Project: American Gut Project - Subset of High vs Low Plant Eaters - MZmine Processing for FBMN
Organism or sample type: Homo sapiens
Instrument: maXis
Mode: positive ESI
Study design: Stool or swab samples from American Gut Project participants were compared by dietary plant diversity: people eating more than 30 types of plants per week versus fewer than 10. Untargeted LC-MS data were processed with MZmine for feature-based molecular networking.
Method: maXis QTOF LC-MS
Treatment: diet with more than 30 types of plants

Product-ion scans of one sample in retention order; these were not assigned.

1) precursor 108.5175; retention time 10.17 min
picco 74.937 int. 15.55
picco 88.004 int. 28.34
picco 95.008 int. 9.44
picco 97.009 int. 44.43
picco 97.937 int. 17.22
picco 98.948 int. 11.11
picco 106.015 int. 100.00
picco 107.012 int. 24.44

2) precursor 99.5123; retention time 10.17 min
picco 75.943 int. 7.06
picco 87.005 int. 21.51
picco 88.007 int. 10.93
picco 96.009 int. 7.40
picco 97.009 int. 100.00
picco 97.083 int. 5.88

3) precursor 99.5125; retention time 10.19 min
picco 74.937 int. 13.31
picco 87.004 int. 17.58
picco 88.002 int. 24.01
picco 89.000 int. 5.66
picco 92.948 int. 10.55
picco 94.945 int. 3.36
picco 96.010 int. 12.08
picco 97.010 int. 100.00
picco 98.012 int. 5.81

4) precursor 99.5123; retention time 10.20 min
picco 87.004 int. 15.84
picco 88.005 int. 14.53
picco 96.009 int. 33.23
picco 97.010 int. 100.00
picco 98.006 int. 12.98

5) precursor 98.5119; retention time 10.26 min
picco 86.008 int. 9.91
picco 87.004 int. 59.47
picco 88.005 int. 6.53
picco 90.947 int. 17.11
picco 92.947 int. 3.60
picco 95.012 int. 31.98
picco 96.010 int. 100.00
picco 96.077 int. 3.15
picco 97.010 int. 11.26

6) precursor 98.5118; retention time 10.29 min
picco 86.007 int. 16.60
picco 86.880 int. 4.57
picco 86.909 int. 10.79
picco 87.003 int. 100.00
picco 95.011 int. 28.64
picco 96.013 int. 51.03

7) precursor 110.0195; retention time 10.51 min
picco 78.098 int. 4.74
picco 86.007 int. 20.92
picco 87.004 int. 76.32
picco 88.097 int. 6.71
picco 90.948 int. 9.61
picco 96.009 int. 100.00
picco 96.941 int. 3.81
picco 97.011 int. 5.92
picco 99.013 int. 14.87
picco 99.950 int. 4.34
picco 105.015 int. 14.48
picco 106.963 int. 3.95
picco 107.953 int. 3.55
picco 110.020 int. 13.02

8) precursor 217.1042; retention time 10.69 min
picco 91.056 int. 8.53
picco 102.947 int. 7.74
picco 131.972 int. 7.93
picco 153.975 int. 4.96
picco 159.989 int. 9.12
picco 169.955 int. 5.95
picco 175.978 int. 13.89
picco 176.982 int. 6.35
picco 187.864 int. 6.15
picco 193.979 int. 6.55
picco 194.979 int. 5.55
picco 211.210 int. 7.14
picco 214.944 int. 6.74
picco 217.104 int. 100.00

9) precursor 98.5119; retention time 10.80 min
picco 86.007 int. 37.43
picco 87.004 int. 58.01
picco 95.011 int. 24.85
picco 96.009 int. 100.00
picco 96.063 int. 10.57

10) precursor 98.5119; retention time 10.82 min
picco 74.951 int. 7.27
picco 77.996 int. 7.62
picco 86.978 int. 7.09
picco 87.004 int. 67.19
picco 90.944 int. 5.50
picco 95.010 int. 26.25
picco 95.989 int. 4.61
picco 96.010 int. 100.00

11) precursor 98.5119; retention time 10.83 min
picco 84.945 int. 5.71
picco 86.006 int. 14.54
picco 87.004 int. 82.37
picco 88.005 int. 5.54
picco 88.951 int. 5.71
picco 90.946 int. 12.63
picco 95.014 int. 11.59
picco 96.009 int. 100.00
picco 97.011 int. 6.74

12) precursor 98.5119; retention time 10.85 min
picco 86.119 int. 8.18
picco 87.003 int. 100.00
picco 90.949 int. 3.88
picco 95.014 int. 19.27
picco 96.010 int. 85.45
picco 97.010 int. 6.38

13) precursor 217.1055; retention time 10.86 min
picco 84.934 int. 8.53
picco 130.999 int. 13.65
picco 140.987 int. 12.62
picco 178.925 int. 11.26
picco 184.934 int. 10.92
picco 193.977 int. 8.87
picco 203.954 int. 14.33
picco 212.001 int. 12.29
picco 217.107 int. 100.00

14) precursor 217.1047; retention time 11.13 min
picco 85.098 int. 5.99
picco 151.942 int. 11.75
picco 160.904 int. 7.84
picco 169.950 int. 5.76
picco 181.892 int. 4.61
picco 192.963 int. 5.30
picco 195.014 int. 8.29
picco 198.892 int. 6.68
picco 199.101 int. 8.06
picco 217.104 int. 100.00

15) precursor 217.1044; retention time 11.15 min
picco 133.925 int. 9.60
picco 151.938 int. 31.79
picco 166.906 int. 9.60
picco 192.962 int. 8.61
picco 193.956 int. 10.60
picco 195.881 int. 6.95
picco 198.184 int. 8.94
picco 203.908 int. 6.29
picco 217.106 int. 100.00

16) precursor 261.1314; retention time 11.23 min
picco 89.062 int. 12.33
picco 127.864 int. 10.27
picco 195.968 int. 8.22
picco 209.046 int. 7.53
picco 210.833 int. 7.88
picco 210.854 int. 5.82
picco 215.904 int. 9.93
picco 219.935 int. 13.01
picco 225.887 int. 9.59
picco 226.000 int. 11.30
picco 230.060 int. 13.01
picco 240.762 int. 4.45
picco 259.112 int. 11.65
picco 261.131 int. 100.00

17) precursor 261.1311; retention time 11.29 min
picco 115.958 int. 5.40
picco 115.977 int. 11.74
picco 160.047 int. 14.60
picco 214.932 int. 10.79
picco 228.928 int. 10.16
picco 239.892 int. 9.84
picco 261.130 int. 100.00

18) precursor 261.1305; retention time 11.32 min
picco 116.069 int. 7.18
picco 143.001 int. 7.42
picco 170.939 int. 7.65
picco 174.997 int. 6.22
picco 197.992 int. 6.46
picco 234.077 int. 9.81
picco 259.109 int. 6.46
picco 261.130 int. 100.00

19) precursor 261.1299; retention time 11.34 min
picco 191.953 int. 8.12
picco 194.010 int. 12.99
picco 203.881 int. 7.46
picco 204.940 int. 9.09
picco 210.933 int. 11.69
picco 228.932 int. 11.69
picco 239.073 int. 9.09
picco 255.140 int. 6.17
picco 261.131 int. 100.00

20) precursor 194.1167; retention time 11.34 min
picco 81.071 int. 17.98
picco 106.028 int. 18.42
picco 135.044 int. 25.00
picco 136.042 int. 10.53
picco 168.925 int. 19.30
picco 194.119 int. 100.00

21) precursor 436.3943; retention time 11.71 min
picco 89.059 int. 1.79
picco 91.897 int. 1.84
picco 98.983 int. 17.00
picco 130.081 int. 1.63
picco 268.207 int. 3.58
picco 278.200 int. 1.95
picco 280.199 int. 1.57
picco 294.223 int. 5.26
picco 296.248 int. 1.52
picco 308.234 int. 2.98
picco 336.274 int. 2.93
picco 378.330 int. 4.06
picco 428.225 int. 1.79
picco 436.395 int. 100.00

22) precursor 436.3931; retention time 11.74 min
picco 98.984 int. 12.61
picco 160.114 int. 1.82
picco 163.098 int. 1.50
picco 212.132 int. 1.73
picco 214.149 int. 1.73
picco 239.158 int. 1.73
picco 268.201 int. 1.77
picco 269.209 int. 4.01
picco 281.216 int. 1.50
picco 294.223 int. 8.83
picco 295.224 int. 3.92
picco 335.370 int. 2.19
picco 336.270 int. 4.46
picco 436.392 int. 100.00

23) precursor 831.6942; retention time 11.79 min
picco 283.263 int. 100.00
picco 284.268 int. 17.93
picco 285.272 int. 2.05
picco 311.295 int. 97.12
picco 312.298 int. 20.01

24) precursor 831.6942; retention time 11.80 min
picco 283.263 int. 100.00
picco 284.266 int. 16.41
picco 311.295 int. 94.34
picco 312.297 int. 20.46
picco 313.302 int. 2.11

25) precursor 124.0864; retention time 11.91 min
picco 91.743 int. 17.57
picco 124.088 int. 100.00

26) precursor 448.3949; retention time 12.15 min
picco 150.095 int. 3.11
picco 187.122 int. 3.18
picco 278.082 int. 2.35
picco 294.223 int. 26.37
picco 295.228 int. 9.32
picco 296.229 int. 2.20
picco 329.316 int. 2.65
picco 340.084 int. 2.12
picco 376.301 int. 2.95
picco 390.311 int. 9.47
picco 405.323 int. 2.35
picco 428.390 int. 2.58
picco 446.441 int. 4.17
picco 448.393 int. 100.00

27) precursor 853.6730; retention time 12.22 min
picco 98.054 int. 0.90
picco 283.263 int. 1.54
picco 284.261 int. 0.95
picco 311.294 int. 4.79
picco 312.302 int. 2.65
picco 362.937 int. 0.92
picco 580.817 int. 0.90
picco 597.430 int. 1.09
picco 808.007 int. 1.64
picco 809.007 int. 1.11
picco 849.723 int. 3.82
picco 850.731 int. 1.56
picco 851.714 int. 1.05
picco 853.673 int. 100.00

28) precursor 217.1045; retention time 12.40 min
picco 80.950 int. 5.00
picco 128.918 int. 7.06
picco 169.948 int. 7.35
picco 192.911 int. 10.30
picco 217.105 int. 100.00

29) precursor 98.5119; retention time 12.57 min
picco 87.006 int. 100.00
picco 95.010 int. 13.88
picco 96.008 int. 48.17

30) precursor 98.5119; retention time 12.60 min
picco 86.007 int. 11.41
picco 87.004 int. 100.00
picco 87.064 int. 15.01
picco 90.949 int. 7.81
picco 96.010 int. 96.97

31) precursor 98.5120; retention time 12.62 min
picco 76.516 int. 13.99
picco 87.004 int. 54.69
picco 95.513 int. 5.85
picco 96.008 int. 100.00
picco 97.011 int. 42.50
picco 98.511 int. 21.12

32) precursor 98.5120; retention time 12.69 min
picco 82.995 int. 5.39
picco 86.007 int. 10.13
picco 86.960 int. 6.46
picco 87.004 int. 59.91
picco 95.010 int. 7.11
picco 96.010 int. 100.00
picco 97.011 int. 59.47

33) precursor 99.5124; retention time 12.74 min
picco 78.000 int. 8.21
picco 87.004 int. 100.00
picco 87.103 int. 5.62
picco 88.002 int. 6.54
picco 88.022 int. 6.08
picco 89.004 int. 6.38
picco 89.953 int. 8.36
picco 90.947 int. 20.06
picco 95.857 int. 4.86
picco 95.943 int. 4.86
picco 96.009 int. 82.37
picco 97.010 int. 46.19
picco 97.035 int. 6.99
picco 98.008 int. 8.06

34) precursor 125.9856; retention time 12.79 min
picco 84.960 int. 100.00
picco 102.968 int. 37.82
picco 115.959 int. 5.75
picco 116.970 int. 10.14

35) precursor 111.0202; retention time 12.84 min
picco 77.995 int. 6.96
picco 87.004 int. 93.55
picco 88.023 int. 9.32
picco 88.952 int. 4.07
picco 90.001 int. 5.51
picco 96.010 int. 100.00
picco 97.008 int. 24.54
picco 98.007 int. 4.33
picco 98.945 int. 5.38
picco 99.012 int. 20.47
picco 99.944 int. 7.22
picco 105.014 int. 7.75
picco 108.015 int. 6.30
picco 109.015 int. 6.43

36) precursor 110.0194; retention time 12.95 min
picco 86.006 int. 14.45
picco 87.004 int. 93.36
picco 91.996 int. 16.80
picco 95.010 int. 41.02
picco 96.009 int. 100.00
picco 104.015 int. 26.17

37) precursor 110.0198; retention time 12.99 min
picco 87.004 int. 100.00
picco 95.014 int. 26.93
picco 95.034 int. 9.95
picco 96.009 int. 79.39
picco 99.014 int. 6.11
